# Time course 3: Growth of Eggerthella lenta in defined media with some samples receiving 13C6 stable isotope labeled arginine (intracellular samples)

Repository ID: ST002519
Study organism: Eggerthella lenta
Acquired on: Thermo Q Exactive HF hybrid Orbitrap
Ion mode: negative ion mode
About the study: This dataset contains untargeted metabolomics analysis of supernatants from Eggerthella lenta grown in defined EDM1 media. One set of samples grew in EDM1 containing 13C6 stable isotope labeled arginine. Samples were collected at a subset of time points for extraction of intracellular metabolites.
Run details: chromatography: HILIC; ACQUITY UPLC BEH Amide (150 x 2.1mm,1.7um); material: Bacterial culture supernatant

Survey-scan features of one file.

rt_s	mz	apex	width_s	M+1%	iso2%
507	148.9702	1.9e4	15	-	-
508	129.9758	1.1e5	10	-	-
508	136.8917	8.6e4	16	-	-
508	257.8195	7.0e4	7	-	-
508	162.8392	6.0e4	8	-	-
508	187.8611	4.4e4	8	-	-
508	102.9488	3.3e4	25	-	-
508	161.9137	3.0e4	10	-	-
508	189.8581	2.5e4	8	-	-
508	180.9731	2.4e4	13	-	-
508	164.8361	2.1e4	8	-	-
508	217.8657	2.0e4	8	-	-
508	196.8949	2.0e4	16	-	-
508	221.8426	1.8e4	8	-	-
508	197.8900	1.6e4	8	-	-
508	164.8976	1.4e4	11	-	-
508	229.8743	1.4e4	12	-	-
508	237.8713	1.4e4	16	-	-
508	216.8770	1.4e4	10	-	-
508	172.8679	1.4e4	6	-	-
509	213.8799	2.2e5	10	-	-
509	177.9032	9.1e4	12	-	-
509	132.8679	7.7e4	15	-	-
509	215.8769	7.6e4	10	-	-
509	255.8224	6.2e4	7	-	-
509	160.8421	5.8e4	7	-	-
509	134.8652	5.1e4	12	-	-
509	197.9633	4.8e4	16	-	-
509	102.9569	4.8e4	9	-	-
509	214.8799	4.3e4	10	-	-
509	153.8686	4.0e4	9	-	-
509	265.8511	3.9e4	8	-	-
509	192.9002	3.7e4	10	-	-
509	165.8945	3.7e4	11	-	-
509	180.8997	3.7e4	8	-	-
509	164.9571	3.6e4	11	-	-
509	135.8948	3.3e4	15	-	-
509	121.9440	3.3e4	10	-	-
509	170.8334	3.2e4	7	-	-
509	170.8710	2.4e4	8	-	-
509	113.9890	2.4e4	28	-	-
509	184.9160	2.4e4	16	-	-
509	136.8631	2.2e4	10	-	-
509	259.8164	2.2e4	7	-	-
509	335.8914	2.2e4	11	-	-
509	207.9187	2.1e4	10	-	-
509	229.9012	2.1e4	10	-	-
509	168.8363	1.8e4	7	-	-
509	172.8304	1.7e4	4	-	-
509	174.8871	1.6e4	7	-	-
509	104.9539	1.5e4	7	-	-
509	239.9034	1.5e4	13	-	-
509	205.8400	1.5e4	7	-	-
509	181.9473	1.4e4	19	-	-
509	154.9283	1.4e4	8	-	-
509	132.9002	1.4e4	14	-	-
509	90.9336	1.3e4	18	-	-
509	182.8967	1.3e4	10	-	-
509	164.0388	1.9e5	5	-	-
509	232.0262	3.6e4	4	-	-
511	99.9259	2.2e5	7	-	-
511	173.1044	1.7e5	4	-	-
511	290.9923	4.2e4	3	-	-
511	384.1615	4.2e4	2	-	-
511	279.1060	4.1e4	4	-	-
511	286.1022	2.9e4	3	-	-
511	188.0678	2.9e4	4	-	-
511	284.0980	2.8e4	4	-	-
511	188.9458	2.3e4	13	-	-
511	314.0874	1.4e4	3	-	-
512	230.0395	2.2e5	4	7	-
512	313.1132	2.0e5	3	-	-
512	331.9956	1.5e5	4	-	-
512	127.0513	1.5e5	5	-	-
512	227.9846	8.2e4	4	-	-
512	244.9870	8.2e4	4	-	-
512	291.1311	6.8e4	2	-	-
512	285.9900	6.1e4	4	-	-
512	200.9974	5.9e4	4	-	-
512	281.0368	5.7e4	4	-	-
512	203.0207	5.7e4	5	-	-
512	182.9867	5.0e4	4	-	-
512	381.1007	4.3e4	4	-	-
512	284.9798	4.2e4	4	-	-
512	146.0590	3.7e4	4	-	-
512	229.0234	3.3e4	4	-	-
512	91.0071	2.2e4	7	-	-
512	205.0177	1.8e4	4	-	-
512	349.0239	1.8e4	4	-	-
512	358.9801	1.7e4	3	-	-
512	298.0272	1.6e4	3	-	-
512	265.0210	4.7e4	4	-	-
512	263.9611	2.5e4	3	-	-
512	243.0388	2.5e4	4	-	-
512	316.0006	1.4e4	5	-	-
513	217.9524	2.5e4	4	-	-
513	181.0386	2.2e4	4	-	-
513	84.0092	1.5e4	16	-	-
513	267.9049	1.3e4	4	-	-
514	231.9948	6.9e4	10	-	-
